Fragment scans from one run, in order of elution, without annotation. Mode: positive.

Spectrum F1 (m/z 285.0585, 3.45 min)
large | 151.152, 185.984, 225.036, 253.031, 255.043, 259.038, 261.936, 285.057
small | 128.923, 283.121

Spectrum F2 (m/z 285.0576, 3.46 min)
large | 174.992, 204.013, 205.035, 225.040, 231.987, 253.030, 253.043, 263.914, 281.910, 285.059

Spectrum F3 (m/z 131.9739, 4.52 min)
large | 56.936, 86.096, 88.077, 90.903, 97.008, 98.008, 99.004, 100.079, 124.023, 125.961

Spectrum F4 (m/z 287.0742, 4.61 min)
large | 114.135, 119.085, 177.014, 225.986, 226.074, 255.052, 256.897, 261.979, 263.902, 287.071

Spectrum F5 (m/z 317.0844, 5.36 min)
large | 80.064, 139.040, 169.010, 211.020, 212.024, 285.060, 317.084
small | 167.039, 187.019, 195.952

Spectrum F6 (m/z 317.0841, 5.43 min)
large | 169.011, 211.021, 285.059, 317.084
small | 139.036, 141.015, 167.026, 167.032, 212.027, 286.069

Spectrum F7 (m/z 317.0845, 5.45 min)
large | 169.011, 211.021, 285.059, 317.086
small | 97.025, 139.036, 141.016, 167.032, 212.026, 212.033

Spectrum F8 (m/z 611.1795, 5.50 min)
large | 211.021, 285.059, 317.085
small | 139.036, 169.013, 318.089

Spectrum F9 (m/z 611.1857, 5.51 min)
large | 211.022, 317.084
small | 139.036, 169.010, 285.058, 318.086, 319.096

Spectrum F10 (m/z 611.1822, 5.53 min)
large | 317.084
small | 139.037, 169.010, 211.021, 285.057, 286.063, 318.086

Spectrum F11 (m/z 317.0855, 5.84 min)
large | 139.036, 211.020, 285.055, 285.080, 317.086
small | 95.018, 130.068, 141.014, 182.934, 271.873

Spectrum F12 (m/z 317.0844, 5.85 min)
large | 139.036, 211.021, 212.032, 278.958, 285.056, 285.067
small | 56.965, 108.080, 246.896, 286.073

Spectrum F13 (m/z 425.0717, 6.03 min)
large | 228.154, 277.033, 337.053, 425.070
small | 197.116, 260.029, 277.002, 319.063, 365.070, 407.060

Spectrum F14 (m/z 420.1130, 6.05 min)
large | 209.044, 237.040, 261.006, 265.033, 283.043, 293.028, 321.033, 325.056, 353.055, 385.080

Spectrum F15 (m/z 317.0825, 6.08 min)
large | 123.058, 135.046, 136.047, 139.035, 141.017, 160.030, 169.012, 211.022, 244.220, 285.066

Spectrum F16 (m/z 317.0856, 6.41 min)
large | 138.998, 141.017, 169.011, 210.094, 211.024, 211.154, 232.969, 274.087, 309.041, 317.087

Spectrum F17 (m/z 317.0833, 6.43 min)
large | 84.962, 185.106, 186.092, 210.022, 211.020, 212.028, 215.907, 257.073, 267.969, 285.056

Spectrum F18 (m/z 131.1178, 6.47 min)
large | 86.095, 88.075, 97.007, 98.087, 108.962, 126.924, 131.120
small | 113.109, 128.959, 129.105

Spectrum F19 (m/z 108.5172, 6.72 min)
large | 72.939, 87.004, 88.955, 90.947, 94.013, 96.010, 97.010
small | 55.934, 99.016, 99.947

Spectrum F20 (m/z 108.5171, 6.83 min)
large | 87.004, 96.010, 96.127, 97.010
small | 56.966, 72.940, 88.953, 90.949, 99.948, 99.955

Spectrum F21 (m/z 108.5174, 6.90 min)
large | 72.935, 72.939, 87.004, 88.049, 96.010, 97.011, 106.015
small | 64.049, 90.947, 106.023

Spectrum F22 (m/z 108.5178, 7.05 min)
large | 55.935, 72.937, 86.007, 87.005, 90.948, 93.026, 96.011, 97.011
small | 57.934, 99.948

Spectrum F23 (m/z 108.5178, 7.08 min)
large | 72.936, 87.004, 90.948, 96.009, 97.008
small | 55.934, 94.011, 99.947, 99.954, 101.000

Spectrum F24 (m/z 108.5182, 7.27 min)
large | 72.938, 86.956, 87.005, 87.966, 88.952, 90.947, 96.009, 97.009, 99.949, 106.964

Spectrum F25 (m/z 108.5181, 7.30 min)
large | 72.937, 72.942, 86.014, 87.004, 90.948, 96.009, 97.009, 99.089, 103.944
small | 88.010

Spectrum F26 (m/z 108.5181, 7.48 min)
large | 55.934, 57.936, 67.012, 87.005, 90.947, 96.011, 97.011, 100.030
small | 99.948, 106.015

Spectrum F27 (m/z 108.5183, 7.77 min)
large | 81.937, 87.004, 90.947, 96.010, 97.010, 99.948, 106.965
small | 90.955, 91.054, 106.015

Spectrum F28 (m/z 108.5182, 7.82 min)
large | 72.937, 87.005, 90.948, 95.010, 96.009, 97.008, 99.948
small | 55.932, 81.937, 91.048

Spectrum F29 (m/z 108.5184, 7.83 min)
large | 55.934, 87.004, 90.947, 96.009, 97.010
small | 57.926, 88.004, 88.953, 95.010, 99.949

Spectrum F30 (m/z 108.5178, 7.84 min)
large | 87.005, 90.946, 96.010, 97.011
small | 56.965, 58.916, 72.936, 79.055, 93.948, 106.015

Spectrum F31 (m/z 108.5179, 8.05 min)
large | 55.933, 74.999, 87.004, 88.869, 90.947, 96.009, 97.010, 99.946, 106.015
small | 102.957

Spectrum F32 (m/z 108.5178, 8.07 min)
large | 87.004, 90.951, 96.009, 97.011, 106.015
small | 55.911, 56.965, 72.937, 86.008, 99.950

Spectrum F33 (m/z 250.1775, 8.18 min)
large | 106.966, 120.973, 123.080, 137.106, 163.028, 211.028, 223.953, 250.181
small | 121.030, 137.097

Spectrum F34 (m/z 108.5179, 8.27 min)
large | 55.934, 72.936, 75.885, 81.937, 87.004, 90.948, 96.009, 97.010, 99.947
small | 99.013

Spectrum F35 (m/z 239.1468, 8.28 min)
large | 81.072, 91.055, 117.069, 138.991, 153.080, 191.955, 197.042, 202.937, 203.124, 210.918

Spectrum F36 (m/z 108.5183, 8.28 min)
large | 87.004, 90.948, 96.010, 97.010, 106.014
small | 55.934, 57.937, 71.929, 97.992, 99.947

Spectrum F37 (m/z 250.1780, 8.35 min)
large | 60.046, 97.994, 124.018, 134.024, 172.019, 172.085, 186.946, 204.937, 218.807, 220.076

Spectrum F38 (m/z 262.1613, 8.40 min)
large | 91.054, 117.071, 203.124, 204.128
small | 79.021, 84.960, 129.071, 180.015, 219.120, 220.121

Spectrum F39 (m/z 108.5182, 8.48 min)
large | 72.937, 87.005, 90.947, 96.010, 97.009, 99.947, 99.950, 106.964
small | 57.933, 88.021

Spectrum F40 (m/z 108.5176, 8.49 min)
large | 55.934, 72.938, 87.004, 90.947, 96.009, 97.009, 99.948, 106.011, 106.019
small | 84.002

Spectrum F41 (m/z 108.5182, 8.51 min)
large | 55.935, 72.937, 80.050, 87.004, 90.948, 93.955, 96.010, 97.010, 99.948, 106.016

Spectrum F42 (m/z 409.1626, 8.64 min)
large | 409.161
small | 81.071, 94.038, 148.173, 153.004, 218.064, 255.109, 268.203, 363.210, 387.981

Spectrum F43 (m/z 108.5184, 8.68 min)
large | 55.934, 72.937, 87.004, 90.948, 93.061, 96.010, 97.011, 99.953, 101.004
small | 106.015

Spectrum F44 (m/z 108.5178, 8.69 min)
large | 72.937, 81.938, 87.004, 90.947, 96.009, 97.010, 99.016, 106.015
small | 88.110, 99.947

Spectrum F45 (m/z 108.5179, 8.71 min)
large | 55.935, 83.059, 87.004, 90.946, 96.010, 97.011, 97.030, 97.983, 99.950, 106.016

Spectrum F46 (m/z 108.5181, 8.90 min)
large | 87.005, 90.947, 96.009, 97.010, 99.946, 106.014
small | 56.965, 57.935, 60.046, 99.012

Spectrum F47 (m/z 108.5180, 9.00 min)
large | 55.934, 87.004, 90.949, 96.009, 97.010, 99.947, 106.016
small | 89.939, 91.053, 105.017

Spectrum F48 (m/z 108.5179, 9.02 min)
large | 72.937, 87.004, 90.948, 96.010, 97.009, 106.016
small | 57.935, 86.006, 99.950, 106.035

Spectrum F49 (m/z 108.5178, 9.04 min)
large | 72.937, 86.006, 87.004, 90.947, 93.960, 96.010, 97.009, 106.962
small | 55.935, 99.947

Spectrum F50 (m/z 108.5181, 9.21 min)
large | 87.004, 90.947, 97.010
small | 54.917, 72.937, 88.021, 89.940, 96.012, 99.947, 106.014

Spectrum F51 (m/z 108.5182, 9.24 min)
large | 72.936, 87.005, 88.955, 90.948, 93.954, 96.010, 97.011, 102.957, 106.015
small | 100.012

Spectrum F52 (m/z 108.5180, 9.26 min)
large | 87.005, 90.948, 96.011, 97.009, 98.017, 102.958, 106.014, 106.967
small | 57.935, 84.017

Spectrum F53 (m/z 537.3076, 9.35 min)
large | 537.312
small | 189.178, 285.232, 328.192, 330.086, 341.234, 375.254, 375.270, 492.895, 500.399

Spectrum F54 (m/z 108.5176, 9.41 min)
large | 55.936, 57.935, 72.938, 81.937, 87.005, 90.947, 96.010, 97.009, 99.947, 106.014

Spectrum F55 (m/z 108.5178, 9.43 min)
large | 53.001, 55.043, 57.935, 87.005, 90.948, 96.010, 97.010, 99.948, 105.014
small | 51.023

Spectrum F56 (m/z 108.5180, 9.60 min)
large | 54.043, 57.934, 87.004, 88.005, 90.947, 91.053, 96.008, 97.011
small | 93.021, 102.960

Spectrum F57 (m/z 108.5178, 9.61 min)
large | 57.934, 87.004, 88.957, 90.946, 96.010, 97.009, 97.031, 99.950, 106.016, 106.022

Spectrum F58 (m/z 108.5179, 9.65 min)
large | 57.935, 87.004, 90.945, 96.010, 97.009, 99.948, 100.025, 106.015
small | 72.938, 88.954

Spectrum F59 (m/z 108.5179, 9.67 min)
large | 56.965, 72.938, 87.005, 90.946, 96.010, 97.010, 99.947, 106.016, 106.964, 106.971

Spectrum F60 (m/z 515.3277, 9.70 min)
large | 515.323
small | 171.077, 185.044, 209.119, 243.094, 259.093, 278.988, 280.983, 328.211, 497.335

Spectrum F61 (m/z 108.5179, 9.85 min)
large | 48.075, 77.998, 87.004, 90.948, 96.010, 97.010
small | 56.965, 84.947, 99.947, 106.017

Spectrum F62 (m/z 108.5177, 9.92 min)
large | 72.938, 86.870, 87.004, 90.947, 96.012, 97.009, 98.015, 99.952, 105.012, 106.014

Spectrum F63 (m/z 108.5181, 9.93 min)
large | 87.005, 90.948, 96.010, 97.011, 97.032, 106.016
small | 57.935, 86.007, 105.017, 106.962

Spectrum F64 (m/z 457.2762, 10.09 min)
large | 457.275
small | 45.034, 121.062, 161.102, 177.110, 285.240, 313.165, 315.098, 315.192, 316.182

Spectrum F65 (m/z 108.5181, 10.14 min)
large | 87.005, 91.056, 96.008, 97.009, 99.013, 106.016, 107.016
small | 54.937, 86.007, 90.950

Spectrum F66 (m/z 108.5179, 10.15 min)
large | 55.933, 57.935, 86.006, 87.005, 90.949, 96.009, 97.009, 99.948, 106.016, 106.962

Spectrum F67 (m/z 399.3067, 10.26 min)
large | 399.311
small | 95.086, 124.117, 189.124, 212.203, 213.221, 226.223, 335.287, 335.310, 363.317

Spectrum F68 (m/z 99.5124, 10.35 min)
large | 46.064, 56.964, 58.065, 59.060, 59.929, 74.096, 89.964, 93.958, 97.009

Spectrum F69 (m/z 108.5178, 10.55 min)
large | 55.934, 87.004, 90.947, 96.009, 97.010, 98.014, 99.950, 101.950, 102.952, 106.014

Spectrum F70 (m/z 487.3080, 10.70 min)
large | 313.275, 487.301
small | 95.084, 99.080, 160.093, 165.112, 214.912, 359.307, 443.352, 485.294

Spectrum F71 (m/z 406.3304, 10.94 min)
large | 250.178, 360.322, 406.328
small | 195.122, 236.163, 250.194, 266.173, 360.356, 361.324, 404.317

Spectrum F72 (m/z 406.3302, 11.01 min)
large | 360.324, 406.328
small | 361.327

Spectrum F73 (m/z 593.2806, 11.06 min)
large | 593.277
small | 459.244, 461.242, 519.260, 533.264, 534.262, 534.271, 534.299, 535.272, 565.274

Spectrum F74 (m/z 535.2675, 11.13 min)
large | 535.272
small | 434.256, 435.263, 439.674, 447.219, 461.257, 506.253, 507.269, 508.288, 508.305

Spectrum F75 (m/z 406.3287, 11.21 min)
large | 360.322, 361.323, 406.328
small | 45.033, 109.074, 163.140, 195.120, 205.019, 210.146, 262.269

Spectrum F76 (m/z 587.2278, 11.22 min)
large | 511.222, 511.238, 527.219, 543.233, 543.258, 544.260, 587.224
small | 482.218, 484.226, 571.427

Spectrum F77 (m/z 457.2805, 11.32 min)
large | 457.276
small | 99.047, 122.103, 133.087, 163.146, 217.177, 287.208, 313.176, 357.206, 413.365

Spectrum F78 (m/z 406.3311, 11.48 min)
large | 360.320, 361.320, 361.334, 406.328
small | 133.086, 155.078, 195.120, 195.130, 315.169, 362.184

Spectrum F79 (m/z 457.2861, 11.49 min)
large | 457.280
small | 107.094, 145.101, 161.130, 195.014, 243.050, 266.794, 287.243, 323.929, 440.848

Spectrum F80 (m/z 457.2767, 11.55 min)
large | 457.277
small | 81.068, 108.030, 142.124, 147.120, 196.111, 247.066, 249.225, 269.240, 320.307

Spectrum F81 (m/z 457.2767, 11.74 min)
large | 457.275
small | 81.071, 156.075, 163.147, 173.033, 185.055, 200.158, 357.280, 413.203, 438.371

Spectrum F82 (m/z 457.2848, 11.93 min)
large | 93.069, 95.053, 123.119, 163.140, 165.091, 175.084, 193.124, 313.169, 319.177, 434.450

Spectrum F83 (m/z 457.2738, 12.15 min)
large | 135.079, 151.072, 187.030, 188.035, 188.050, 189.045, 313.150, 313.163, 455.042, 455.337

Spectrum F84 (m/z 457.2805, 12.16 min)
large | 457.279
small | 97.105, 137.093, 151.073, 187.047, 313.157, 368.009, 455.395, 455.409, 455.423

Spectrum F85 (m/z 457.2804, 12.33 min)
large | 457.281
small | 89.058, 164.152, 187.877, 211.218, 220.006, 239.128, 239.149, 258.179, 361.267

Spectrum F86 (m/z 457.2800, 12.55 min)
large | 457.279
small | 131.071, 146.131, 220.117, 239.232, 313.163, 314.161, 336.701, 366.388, 413.277

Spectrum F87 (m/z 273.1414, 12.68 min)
large | 167.074, 180.081, 181.085
small | 95.082, 106.064, 168.081, 182.094, 217.101, 256.092, 271.153

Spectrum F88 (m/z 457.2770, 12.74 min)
large | 457.282
small | 89.059, 159.066, 169.138, 215.182, 313.164, 315.064, 319.196, 337.204, 455.272

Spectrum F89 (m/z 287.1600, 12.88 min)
large | 180.082, 181.088
small | 70.065, 93.063, 95.088, 167.082, 168.078, 173.141, 196.073, 285.346

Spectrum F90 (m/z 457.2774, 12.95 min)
large | 457.281
small | 89.058, 121.082, 145.122, 313.160, 313.170, 314.155, 314.850, 370.160, 392.154

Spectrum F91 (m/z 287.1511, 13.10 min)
large | 180.080, 181.086, 195.089
small | 77.006, 109.102, 169.081, 179.052, 180.872, 182.091, 194.088

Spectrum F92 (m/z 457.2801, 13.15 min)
large | 457.277
small | 89.061, 93.068, 116.992, 238.942, 274.818, 285.243, 313.178, 314.169, 420.971

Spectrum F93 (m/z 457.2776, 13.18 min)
large | 457.281
small | 126.875, 152.073, 156.074, 289.357, 304.867, 313.162, 313.171, 316.172, 453.901

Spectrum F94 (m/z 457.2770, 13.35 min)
large | 457.279
small | 98.990, 140.868, 144.071, 256.758, 263.758, 313.137, 369.220, 399.121

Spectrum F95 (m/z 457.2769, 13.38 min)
large | 457.275
small | 85.988, 273.066, 344.156, 371.248

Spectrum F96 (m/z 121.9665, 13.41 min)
large | 62.928, 62.933, 64.927, 67.055, 68.056, 77.039, 79.053, 103.055, 105.071, 121.968

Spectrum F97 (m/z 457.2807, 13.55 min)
large | 457.287
small | 181.050, 212.167, 212.802, 283.171, 313.160, 318.235, 381.015, 401.322, 412.051

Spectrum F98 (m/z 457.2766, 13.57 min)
large | 457.272
small | 119.836, 230.259, 369.212, 383.283, 452.132, 455.077

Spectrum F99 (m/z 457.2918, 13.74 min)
large | 79.107, 133.092, 145.122, 156.106, 271.762, 313.161, 394.072, 455.227

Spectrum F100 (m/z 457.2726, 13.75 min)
large | 112.087, 185.114, 311.200, 313.156, 314.170, 424.715, 445.329, 450.988, 455.705

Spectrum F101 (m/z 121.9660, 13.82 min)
large | 51.023, 66.045, 91.050, 95.085, 98.948, 105.073, 107.049, 107.067, 108.053, 121.965

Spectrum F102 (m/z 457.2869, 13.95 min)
large | 457.289
small | 114.042, 197.951, 249.252, 313.170, 324.985, 380.430, 455.270

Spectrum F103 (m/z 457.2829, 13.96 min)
large | 457.280
small | 78.988, 89.063, 178.779, 238.196, 323.920, 348.730, 439.214, 443.132, 455.273

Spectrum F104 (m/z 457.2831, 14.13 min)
large | 457.276
small | 89.059, 159.115, 211.207, 217.041, 250.304, 313.158, 324.791, 367.293, 394.190

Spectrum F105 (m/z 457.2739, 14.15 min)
large | 457.271
small | 81.070, 125.092, 160.085, 167.196, 203.019, 242.056, 265.914, 304.326, 313.175

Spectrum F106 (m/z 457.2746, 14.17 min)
large | 457.275
small | 84.107, 124.856, 143.124, 157.016, 314.179, 351.314, 395.313, 455.343

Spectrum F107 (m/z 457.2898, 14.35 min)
large | 457.293
small | 84.081, 89.060, 103.073, 128.169, 169.845, 215.038, 265.180, 283.834, 314.172

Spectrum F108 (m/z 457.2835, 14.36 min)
large | 457.284
small | 82.014, 183.070, 278.776, 313.161, 314.169, 333.345, 413.258, 455.691

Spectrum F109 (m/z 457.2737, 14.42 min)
large | 457.281
small | 134.980, 216.021, 220.158, 313.158, 377.277, 412.223, 415.791, 415.826, 421.692

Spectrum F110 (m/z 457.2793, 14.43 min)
large | 105.076, 109.105, 135.118, 185.993, 201.163, 214.969, 265.262, 312.807, 313.167, 411.220

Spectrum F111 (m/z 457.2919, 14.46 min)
large | 454.202, 457.296
small | 137.134, 220.232, 418.060, 444.292

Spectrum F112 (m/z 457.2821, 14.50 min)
large | 457.286
small | 45.990, 199.007, 270.792, 275.293, 442.993, 446.001, 446.110, 448.531, 453.322

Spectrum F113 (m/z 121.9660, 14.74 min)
large | 62.931, 83.060, 98.948, 105.072, 107.050, 108.059, 121.966
small | 81.071, 96.043, 119.934

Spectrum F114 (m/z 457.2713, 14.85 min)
large | 92.036, 225.147, 232.078, 238.253, 269.763, 278.692, 313.163, 332.999, 379.068

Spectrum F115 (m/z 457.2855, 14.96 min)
large | 457.285
small | 73.023, 89.059, 117.884, 271.936, 369.232, 454.881

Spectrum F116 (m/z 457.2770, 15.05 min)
large | 267.114, 314.166, 333.895, 340.112, 427.094

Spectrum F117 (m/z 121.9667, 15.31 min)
large | 46.055, 77.038, 79.054, 80.049, 80.058, 94.068, 95.084, 98.952, 121.965

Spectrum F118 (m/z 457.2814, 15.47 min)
large | 143.979, 218.860, 327.796, 357.340, 415.017, 427.846, 427.986, 432.744, 437.315, 438.912

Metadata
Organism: Dictyotales
Instrument: UHPLC-ESI-MS qTof
Preparation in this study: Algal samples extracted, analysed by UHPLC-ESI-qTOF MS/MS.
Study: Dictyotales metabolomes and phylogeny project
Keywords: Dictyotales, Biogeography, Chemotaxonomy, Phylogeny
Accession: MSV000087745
